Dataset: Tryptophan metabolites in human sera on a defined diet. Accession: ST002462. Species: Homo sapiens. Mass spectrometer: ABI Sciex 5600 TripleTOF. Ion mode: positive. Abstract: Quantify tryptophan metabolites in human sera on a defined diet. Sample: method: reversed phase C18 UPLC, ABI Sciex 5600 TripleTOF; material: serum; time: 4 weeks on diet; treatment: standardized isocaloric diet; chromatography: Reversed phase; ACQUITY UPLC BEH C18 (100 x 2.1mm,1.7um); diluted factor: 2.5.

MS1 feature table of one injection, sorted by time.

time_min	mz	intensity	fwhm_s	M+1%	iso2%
3.26	127.086	3.8e2	7	-	-
3.26	173.098	3.5e2	23	-	-
3.26	121.040	3.4e2	14	-	-
3.26	110.069	2.8e2	71	-	-
3.26	109.076	2.7e2	9	-	-
3.26	197.937	2.3e2	32	-	-
3.26	111.054	2.2e2	9	-	-
3.26	141.080	2.0e2	9	-	-
3.26	132.077	1.8e2	60	-	-
3.26	172.010	1.8e2	25	-	-
3.26	158.168	1.4e2	9	-	-
3.26	191.957	1.3e2	25	-	-
3.26	196.116	1.3e2	18	-	-
3.26	154.981	1.2e2	9	-	-
3.26	170.112	1.0e2	30	-	-
3.26	88.081	9.6e1	14	-	-
3.26	200.096	7.2e1	9	-	-
3.26	79.060	6.8e1	34	-	-
3.26	91.513	6.1e1	14	-	-
3.26	159.127	4.9e1	16	-	-
3.30	167.088	2.0e2	16	-	-
3.30	141.106	1.1e2	18	-	-
3.30	111.090	8.1e1	18	-	-
3.34	371.147	3.9e2	16	-	-
3.34	313.178	3.4e2	14	-	-
3.34	205.110	2.7e2	16	-	-
3.34	155.098	2.7e2	30	-	-
3.34	94.973	2.5e2	39	-	-
3.34	126.066	2.3e2	39	-	-
3.34	384.344	2.1e2	18	-	-
3.34	309.875	1.6e2	18	-	-
3.34	238.969	1.4e2	25	-	-
3.34	202.973	1.4e2	18	-	-
3.34	258.914	1.2e2	14	-	-
3.34	225.147	1.1e2	16	-	-
3.34	185.004	9.8e1	46	-	-
3.34	123.126	6.7e1	14	-	-
3.34	155.123	6.0e1	25	-	-
3.34	146.132	4.4e1	11	-	-
3.38	139.089	3.7e2	9	-	-
